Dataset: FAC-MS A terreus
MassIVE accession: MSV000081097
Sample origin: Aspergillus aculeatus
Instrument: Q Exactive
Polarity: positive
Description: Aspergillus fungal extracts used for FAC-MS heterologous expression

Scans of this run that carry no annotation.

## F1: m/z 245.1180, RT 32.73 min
# Big peaks, above 25% of base peak
227.1070 201.1277 199.1121 171.1171 143.1069 113.0602 107.0861
# Mid-size peaks, 5-25%
245.1177 125.0964 121.1016

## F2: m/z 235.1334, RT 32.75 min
# Big peaks, above 25% of base peak
235.1333 217.1227 189.1277 175.1120 171.1171 161.1328 161.0964 83.0499
# Mid-size peaks, 5-25%
199.1121 67.0551

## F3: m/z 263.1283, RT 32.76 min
# Big peaks, above 25% of base peak
227.1069 217.1226 201.1277 199.1120 175.1120 173.1328 171.1170 153.1276 145.1014 113.0602

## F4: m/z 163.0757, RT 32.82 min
# Big peaks, above 25% of base peak
163.0755 121.0652 89.0604
# Mid-size peaks, 5-25%
122.0685 107.0708 105.0340 83.0862 57.0708
# Small peaks, below 5%
145.0650 107.0860

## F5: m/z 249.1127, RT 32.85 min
# Big peaks, above 25% of base peak
231.1382 231.1018 213.1276 203.1432 203.1068 189.0912 185.1327 161.0962 157.1014
# Mid-size peaks, 5-25%
175.1483

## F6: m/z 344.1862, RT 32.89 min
# Big peaks, above 25% of base peak
201.1275 173.1327 119.0859
# Mid-size peaks, 5-25%
202.1309 174.1360 173.0965 172.0884 145.1013 131.0858
# Small peaks, below 5%
120.0892

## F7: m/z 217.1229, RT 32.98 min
# Big peaks, above 25% of base peak
217.1227 199.1122 189.1277 171.1171 111.1174 69.0707
# Mid-size peaks, 5-25%
189.0915 143.0858 131.0859 89.0604

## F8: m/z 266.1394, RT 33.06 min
# Big peaks, above 25% of base peak
249.1125 231.1019 203.1070 189.0913
# Mid-size peaks, 5-25%
232.1053 231.1383 207.1019 201.1277 173.1328 161.0964

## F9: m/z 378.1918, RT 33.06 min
# Big peaks, above 25% of base peak
378.1914 217.1227 189.1277 175.1121 116.0711 98.0607 70.0660
# Mid-size peaks, 5-25%
199.1121 171.1171 144.0658

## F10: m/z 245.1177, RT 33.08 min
# Big peaks, above 25% of base peak
245.1176 227.1068 199.1120 171.1170 113.0601
# Mid-size peaks, 5-25%
227.1276 217.1227 201.1277 172.0886 143.0857

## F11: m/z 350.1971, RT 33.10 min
# Big peaks, above 25% of base peak
201.1277 186.0764 173.1328 119.0860 116.0711 74.0972
# Mid-size peaks, 5-25%
173.0965 149.1327 131.0859 70.0660

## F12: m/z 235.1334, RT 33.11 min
# Big peaks, above 25% of base peak
235.1331 189.1276 161.1327 137.0963
# Mid-size peaks, 5-25%
217.1226 190.1310 171.1170 161.0963 147.0806 143.0858
